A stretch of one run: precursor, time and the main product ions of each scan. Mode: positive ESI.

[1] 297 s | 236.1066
[150.9340, 74]
[211.9523, 100]
[212.9743, 52]
[221.9988, 87]
[225.1098, 32]

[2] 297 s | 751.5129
[224.1415, 4]
[228.1146, 4]
[241.0441, 5]
[274.1011, 4]
[292.1935, 6]
[292.9599, 5]
[328.2811, 6]
[348.8139, 5]
[373.2104, 4]
[376.2569, 100]
[377.2621, 17]
[377.2867, 16]
[378.2832, 4]
[381.2896, 7]
[384.0290, 4]
[397.9439, 4]
[398.2128, 6]
[398.2503, 5]
[405.0885, 4]
[464.1506, 4]
[537.5692, 5]
[571.1658, 4]
[572.7716, 4]
[579.9307, 4]
[580.7362, 8]
[586.1016, 4]
[623.2090, 7]
[623.4080, 5]
[627.3356, 5]
[656.6483, 4]
[665.8435, 4]
[684.8861, 7]
[685.3306, 5]
[717.9892, 4]
[719.3718, 4]
[751.5056, 6]

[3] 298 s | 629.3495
[155.9816, 10]
[177.0875, 61]
[178.0917, 6]
[183.0825, 12]
[195.1049, 11]
[207.0992, 73]
[208.1013, 6]
[257.1067, 6]
[265.9571, 6]
[270.9305, 8]
[283.1526, 100]
[283.2162, 11]
[315.1783, 51]
[316.1788, 16]
[353.8373, 5]
[379.7116, 7]
[388.4229, 8]
[398.2530, 10]
[407.0084, 8]
[433.9532, 5]
[473.7202, 7]
[475.8460, 4]
[475.9085, 7]
[477.7239, 9]
[499.0430, 4]
[514.1178, 4]
[515.0395, 9]
[549.3301, 7]
[582.7173, 8]
[589.9111, 6]
[609.6041, 9]
[613.4316, 7]
[629.3423, 10]

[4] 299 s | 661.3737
[177.0885, 28]
[207.0976, 56]
[208.0975, 4]
[239.1232, 3]
[253.1395, 5]
[283.1516, 89]
[284.1534, 17]
[301.1580, 6]
[315.1770, 100]
[316.1775, 14]
[629.3548, 5]

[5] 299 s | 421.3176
[158.9961, 6]
[167.1062, 7]
[177.0871, 10]
[196.0701, 7]
[201.9803, 4]
[218.1286, 11]
[231.0634, 4]
[235.1289, 5]
[258.9609, 5]
[261.0381, 4]
[262.8331, 4]
[269.1108, 6]
[276.1763, 5]
[292.2015, 13]
[293.1878, 7]
[302.1766, 7]
[303.1823, 5]
[307.1647, 3]
[355.3998, 7]
[359.1255, 6]
[364.8984, 4]
[372.8419, 4]
[376.2570, 100]
[377.2629, 24]
[378.2663, 4]
[379.1144, 5]
[379.1651, 8]
[391.0124, 3]
[399.2391, 3]
[403.2163, 4]
[421.3171, 48]

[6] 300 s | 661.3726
[177.0876, 82]
[178.0608, 11]
[190.9637, 16]
[207.0989, 64]
[270.1411, 15]
[271.9196, 17]
[283.1239, 14]
[283.1660, 27]
[283.9131, 20]
[284.1514, 13]
[286.1564, 21]
[301.1630, 16]
[310.9902, 15]
[315.1777, 100]
[315.2954, 12]
[319.9108, 10]
[320.1496, 10]
[334.0839, 16]
[337.8239, 18]
[361.8138, 19]
[381.2820, 19]
[387.8199, 18]
[440.8614, 15]
[475.2326, 15]
[497.0381, 10]
[524.3223, 13]
[598.5801, 20]
[599.9633, 22]
[601.0429, 12]
[641.0206, 13]
[641.2376, 11]
[646.1341, 14]
[646.2134, 19]
[652.0488, 12]
[656.1278, 11]
[657.1783, 14]

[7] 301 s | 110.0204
[87.0056, 20]
[90.0089, 13]
[95.9526, 4]
[95.9663, 3]
[96.0095, 12]
[97.9536, 6]
[98.0143, 7]
[99.0116, 28]
[100.0966, 4]
[103.8656, 2]
[104.0790, 3]
[110.0198, 100]

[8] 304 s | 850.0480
[162.2020, 6]
[232.9810, 9]
[247.9334, 6]
[259.9482, 6]
[261.9564, 8]
[271.9283, 9]
[340.9442, 8]
[347.0844, 5]
[397.8197, 9]
[409.9595, 9]
[416.0645, 6]
[441.9822, 9]
[451.9505, 6]
[471.9597, 6]
[563.9587, 7]
[570.1830, 6]
[579.1040, 7]
[586.8073, 6]
[635.9539, 5]
[643.8082, 7]
[654.8821, 7]
[664.1031, 7]
[671.0693, 5]
[675.9781, 22]
[676.9958, 7]
[687.2087, 5]
[786.2068, 5]
[807.8433, 7]
[808.0024, 100]
[808.1846, 9]
[808.9991, 18]
[809.9949, 6]
[810.9600, 9]
[819.1634, 6]
[847.1280, 11]
[850.0513, 49]

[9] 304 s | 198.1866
[111.1165, 12]
[112.9589, 7]
[115.9557, 11]
[117.9606, 14]
[135.9453, 9]
[156.9813, 16]
[159.1342, 20]
[176.0096, 40]
[198.1830, 100]

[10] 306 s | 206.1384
[116.9753, 12]
[163.9817, 9]
[166.0860, 12]
[178.9930, 16]
[180.0292, 12]
[184.9556, 14]
[186.9635, 9]
[188.0783, 5]
[206.1368, 100]

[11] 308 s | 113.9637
[112.9549, 8]
[113.0687, 9]
[113.9650, 46]
[114.0905, 100]

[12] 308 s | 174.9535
[102.0576, 26]
[116.9748, 16]
[130.0865, 19]
[131.9271, 27]
[132.9002, 24]
[132.9301, 27]
[133.9300, 100]
[133.9676, 4]
[134.9281, 18]
[140.1051, 43]
[150.0172, 18]
[151.9379, 27]
[152.9288, 24]
[158.0054, 15]

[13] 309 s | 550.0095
[115.9600, 39]
[166.9424, 11]
[192.0984, 11]
[227.7944, 11]
[227.9213, 14]
[229.9223, 11]
[247.0103, 14]
[253.1499, 9]
[259.9422, 15]
[270.9450, 9]
[273.0738, 11]
[278.1726, 10]
[312.2394, 9]
[323.9333, 11]
[391.2180, 10]
[431.1158, 12]
[475.0004, 11]
[502.5321, 11]
[504.7616, 11]
[510.2953, 10]
[516.2817, 10]
[524.7314, 9]
[525.9879, 16]
[526.9921, 100]
[527.4935, 22]
[528.4999, 12]
[528.9826, 13]
[529.9742, 10]
[531.0076, 10]
[531.4794, 14]
[538.5033, 46]
[539.0060, 27]
[543.9554, 14]
[547.3663, 11]
[548.2804, 11]
[550.0097, 18]

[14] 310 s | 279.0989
[129.0553, 2]
[149.0242, 2]
[150.0271, 2]
[160.0254, 1]
[185.0910, 2]
[190.0892, 1]
[205.1920, 1]
[208.8436, 2]
[213.0181, 2]
[214.9903, 1]
[219.0544, 1]
[233.9949, 2]
[245.2202, 1]
[259.9322, 1]
[260.0585, 1]
[260.2241, 2]
[276.1701, 1]
[279.0981, 100]

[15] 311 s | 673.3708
[95.0846, 5]
[177.0884, 52]
[178.0849, 9]
[207.0991, 92]
[208.1036, 8]
[225.0904, 6]
[253.0660, 3]
[254.1504, 4]
[260.9436, 3]
[283.1517, 100]
[284.1542, 25]
[285.9069, 3]
[301.1628, 5]
[309.0836, 3]
[329.1972, 4]
[359.2024, 62]
[359.2487, 4]
[360.2113, 16]
[361.2120, 5]
[377.2194, 8]
[437.1935, 8]
[438.2004, 5]
[439.2023, 3]
[558.3824, 3]
[577.1090, 4]
[624.0822, 4]
[627.9187, 4]
[628.1885, 4]
[639.2835, 3]
[642.4745, 4]

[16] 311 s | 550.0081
[115.9611, 26]
[117.9587, 19]
[133.9665, 31]
[206.1536, 19]
[227.9267, 17]
[229.9317, 24]
[238.9593, 17]
[248.9552, 13]
[291.1535, 25]
[319.9373, 17]
[321.2473, 15]
[332.0431, 15]
[339.9387, 13]
[340.9178, 13]
[341.9327, 13]
[342.9155, 20]
[343.9060, 15]
[371.0892, 14]
[408.9178, 15]
[408.9857, 15]
[421.1524, 16]
[438.5177, 21]
[469.0739, 14]
[474.5620, 22]
[487.1226, 13]
[500.2096, 13]
[507.0958, 14]
[526.3815, 15]
[526.9974, 100]
[527.5016, 29]
[528.0019, 15]
[529.4984, 14]
[534.0009, 17]
[538.5059, 33]
[538.9990, 18]
[546.9697, 14]

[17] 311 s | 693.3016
[177.0871, 3]
[207.0996, 6]
[239.1212, 3]
[283.1487, 14]
[359.2100, 4]
[384.4237, 3]
[437.1120, 4]
[437.1953, 100]
[438.1964, 35]
[660.3587, 3]
[673.4109, 3]

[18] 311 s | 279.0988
[111.0823, 5]
[127.1107, 4]
[149.0325, 4]
[171.0827, 3]
[195.8503, 6]
[200.9228, 3]
[201.0527, 4]
[209.9099, 2]
[222.1067, 4]
[249.1445, 4]
[253.8062, 2]
[254.9486, 4]
[255.9287, 6]
[258.0730, 5]
[277.1709, 3]
[279.0985, 100]

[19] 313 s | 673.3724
[133.9669, 12]
[141.0069, 15]
[161.1148, 20]
[177.0902, 96]
[178.0855, 13]
[207.0986, 100]
[207.1258, 17]
[220.9185, 22]
[233.1541, 19]
[253.1388, 21]
[254.1478, 12]
[263.0728, 19]
[283.1515, 63]
[285.1563, 11]
[287.0313, 12]
[315.1709, 15]
[325.9118, 23]
[332.9753, 14]
[335.8504, 12]
[359.2038, 23]
[360.2113, 31]
[375.0335, 11]
[377.2170, 39]
[378.2060, 14]
[427.6503, 11]
[427.7781, 13]
[431.1395, 11]
[437.1982, 16]
[438.1914, 12]
[468.7089, 16]
[482.5451, 16]
[499.2709, 22]
[525.3037, 21]
[575.3016, 15]
[613.0009, 15]
[652.1615, 22]

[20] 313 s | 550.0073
[115.9577, 32]
[168.0039, 15]
[220.8582, 18]
[227.0217, 20]
[227.9544, 17]
[251.0882, 17]
[257.9631, 20]
[282.8296, 19]
[287.9981, 16]
[297.1147, 20]
[298.0465, 15]
[319.9337, 28]
[329.8134, 30]
[339.9347, 17]
[342.9132, 30]
[347.1659, 17]
[355.1191, 15]
[360.9327, 15]
[367.1648, 26]
[405.1936, 22]
[429.9402, 17]
[473.0209, 17]
[507.1540, 20]
[507.4981, 17]
[509.9937, 16]
[526.5110, 19]
[526.9903, 100]
[527.5094, 45]
[527.9915, 27]
[533.2210, 19]
[537.9965, 16]
[538.4913, 24]
[538.9932, 30]
[539.4913, 19]
[540.4993, 21]
[550.0101, 34]

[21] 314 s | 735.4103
[147.0611, 5]
[177.0880, 56]
[178.0918, 8]
[193.1249, 5]
[204.1130, 4]
[207.0981, 100]
[208.1077, 12]
[237.1154, 4]
[253.1412, 13]
[254.1473, 4]
[276.8162, 4]
[283.1533, 66]
[284.1471, 10]
[301.0486, 6]
[329.1979, 33]
[330.1945, 5]
[359.2026, 83]
[360.2062, 16]
[377.2114, 12]
[378.2160, 10]
[380.1536, 4]
[389.2234, 5]
[413.2681, 5]
[498.7261, 3]
[618.9524, 4]
[627.3245, 3]
[627.9018, 4]
[673.3741, 17]
[674.3993, 8]
[690.1172, 4]
[691.9597, 5]
[703.3865, 48]
[703.5046, 5]
[704.4047, 15]
[705.3934, 8]
[710.1268, 4]

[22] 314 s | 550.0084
[202.9611, 20]
[208.0979, 15]
[227.9249, 14]
[229.9204, 26]
[313.2070, 33]
[318.8633, 15]
[321.2353, 14]
[333.2181, 17]
[342.9111, 17]
[343.0508, 24]
[354.9051, 17]
[363.8101, 20]
[403.0032, 20]
[403.9124, 17]
[405.1821, 18]
[425.7515, 17]
[427.8091, 13]
[444.8868, 15]
[462.9819, 23]
[470.9971, 19]
[489.0390, 21]
[489.8816, 21]
[508.9863, 65]
[509.7173, 15]
[510.4848, 24]
[511.0019, 22]
[525.9844, 27]
[526.9918, 100]
[527.4909, 26]
[528.4946, 15]
[531.5278, 14]
[538.5074, 40]
[538.9996, 19]
[539.4859, 21]
[539.5217, 26]
[548.3480, 15]

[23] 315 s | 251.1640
[115.9609, 24]
[133.9720, 31]
[165.0491, 19]
[167.9713, 23]
[171.0262, 26]
[195.1012, 31]
[206.9108, 23]
[209.9704, 22]
[215.9719, 12]
[217.1924, 24]
[226.9108, 37]
[226.9943, 28]
[227.9218, 21]
[227.9623, 16]
[247.9653, 35]
[251.1617, 100]

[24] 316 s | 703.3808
[177.0875, 57]
[207.0979, 79]
[208.0977, 22]
[209.1201, 9]
[264.1266, 10]
[280.1762, 8]
[281.0466, 8]
[283.1521, 100]
[284.1592, 20]
[292.3604, 9]
[313.1445, 10]
[352.0150, 10]
[354.8675, 10]
[355.0886, 15]
[359.2019, 100]
[360.2126, 29]
[374.1463, 10]
[377.2221, 8]
[380.8048, 9]
[400.1522, 10]
[400.2146, 8]
[407.8326, 9]
[421.3352, 10]
[433.8124, 8]
[436.9680, 13]
[438.1438, 16]
[562.0675, 9]
[563.5453, 8]
[579.1016, 8]
[600.8508, 9]
[604.1287, 8]
[604.8481, 8]
[632.8813, 9]
[663.0406, 8]
[673.3845, 14]
[703.3780, 13]

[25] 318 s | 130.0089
[78.9927, 4]
[88.9090, 11]
[88.9816, 36]
[89.0095, 24]
[97.0074, 15]
[102.0134, 20]
[112.9953, 18]
[118.9663, 13]
[119.9615, 12]
[120.0237, 33]
[130.0070, 100]

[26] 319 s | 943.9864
[233.1325, 10]
[264.2642, 9]
[370.1796, 8]
[387.9126, 9]
[398.2002, 9]
[404.0209, 4]
[415.0431, 13]
[421.0440, 9]
[468.7779, 8]
[490.8403, 11]
[517.1432, 6]
[528.7543, 7]
[629.3199, 13]
[644.9422, 4]
[661.0354, 6]
[662.7137, 6]
[663.2974, 17]
[692.7109, 11]
[703.0124, 9]
[716.9727, 8]
[722.3831, 9]
[727.3783, 7]
[728.2177, 9]
[733.4882, 11]
[734.9323, 5]
[747.0398, 9]
[776.0939, 6]
[800.8582, 10]
[802.1988, 12]
[809.1138, 7]
[869.4297, 8]
[904.0512, 10]
[906.1601, 7]
[914.0046, 9]
[941.7928, 7]
[943.9984, 100]

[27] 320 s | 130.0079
[88.9897, 9]
[97.0065, 23]
[118.9645, 18]
[120.0226, 24]
[130.0075, 100]

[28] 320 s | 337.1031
[137.0933, 7]
[184.0980, 7]
[218.8684, 6]
[221.1492, 8]
[229.8824, 3]
[230.8751, 6]
[246.1285, 6]
[255.2730, 10]
[256.2818, 2]
[262.9593, 5]
[264.0771, 7]
[267.8737, 5]
[272.9087, 7]
[275.1961, 5]
[285.1537, 6]
[294.1174, 6]
[294.1466, 2]
[296.8540, 5]
[298.0666, 7]
[299.2078, 5]
[301.2014, 3]
[304.0464, 7]
[308.1005, 7]
[312.7914, 3]
[319.2896, 11]
[320.2880, 5]
[322.3105, 6]
[335.2097, 11]
[337.1030, 100]

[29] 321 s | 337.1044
[84.9595, 38]
[107.0793, 15]
[117.9570, 27]
[159.9646, 21]
[171.1132, 32]
[208.8908, 15]
[250.8375, 18]
[254.9501, 42]
[258.9856, 26]
[264.1108, 25]
[286.0661, 19]
[287.7056, 14]
[295.1580, 25]
[301.1719, 26]
[318.0904, 37]
[335.2204, 37]
[337.1019, 100]

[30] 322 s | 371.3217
[97.1229, 20]
[101.0613, 27]
[187.0737, 10]
[201.9716, 12]
[268.2660, 100]
[269.2671, 30]
[281.2527, 16]
[292.1660, 14]
[305.8668, 11]
[309.9412, 24]
[310.1978, 12]
[327.9146, 17]
[340.0155, 12]
[347.0732, 7]
[347.8249, 10]
[360.8745, 4]
[364.2437, 8]
[369.2726, 10]

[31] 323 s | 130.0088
[118.9742, 8]
[130.0079, 100]

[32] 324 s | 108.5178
[77.9994, 100]
[89.0080, 59]
[89.9075, 6]
[98.0127, 50]

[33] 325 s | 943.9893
[140.0689, 32]
[295.2744, 19]
[335.8510, 19]
[379.0074, 34]
[403.8065, 8]
[420.9435, 18]
[435.1215, 28]
[504.2030, 15]
[511.0191, 32]
[521.2843, 20]
[549.1932, 24]
[583.0235, 8]
[602.9518, 21]
[622.0851, 17]
[647.9930, 13]
[649.0878, 17]
[719.9783, 21]
[729.7053, 21]
[743.8327, 13]
[765.5363, 15]
[780.5565, 25]
[784.7349, 31]
[787.9246, 22]
[799.8912, 13]
[821.5081, 13]
[838.3846, 19]
[847.5066, 32]
[850.4036, 13]
[850.8863, 25]
[862.8378, 32]
[890.4087, 33]
[899.0590, 24]
[903.9660, 29]
[921.9950, 18]
[928.6181, 12]
[944.0005, 100]

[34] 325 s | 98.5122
[78.0021, 79]
[79.0031, 74]
[82.9958, 37]
[87.0052, 100]

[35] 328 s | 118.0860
[107.5187, 17]
[118.0867, 100]

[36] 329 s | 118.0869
[112.9794, 12]
[118.0873, 100]

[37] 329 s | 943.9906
[256.0004, 22]
[267.1013, 18]
[270.9966, 18]
[315.1725, 36]
[406.2739, 26]
[418.7509, 28]
[430.7656, 45]
[431.0423, 35]
[445.8091, 50]
[521.9178, 19]
[554.6642, 23]
[562.0177, 21]
[563.2435, 40]
[637.5862, 20]
[642.9759, 18]
[664.9824, 19]
[675.2670, 37]
[683.9274, 20]
[704.2938, 30]
[729.0405, 16]
[731.1863, 19]
[768.4949, 21]
[772.4196, 34]
[774.5381, 25]
[775.0988, 19]
[786.9251, 17]
[791.0736, 26]
[824.1295, 28]
[842.8527, 20]
[863.1517, 19]
[870.8273, 23]
[886.9516, 20]
[906.8808, 24]
[921.9478, 16]
[926.4104, 21]
[943.9911, 100]

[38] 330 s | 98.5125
[77.9993, 26]
[87.0030, 38]
[89.5057, 22]
[98.5125, 100]

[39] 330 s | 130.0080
[88.9823, 14]
[100.0141, 24]
[110.0199, 36]
[115.9636, 9]
[130.0079, 100]

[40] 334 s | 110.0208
[77.9990, 22]
[87.0042, 29]
[87.0362, 12]
[90.0045, 36]
[96.0101, 29]
[98.0153, 27]
[99.0131, 100]
[99.1081, 7]
[100.9465, 20]
[110.0182, 86]

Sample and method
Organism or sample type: Homo sapiens
Instrument: maXis
Extract: methanol-water (4:1)
Material: saliva
Method: C18 reverse phase, ESI positive, maXis
Dentition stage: Mixed
Clinical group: severe dental caries
Data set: Children Saliva
Keywords: Saliva Childhood Caries Health
MassIVE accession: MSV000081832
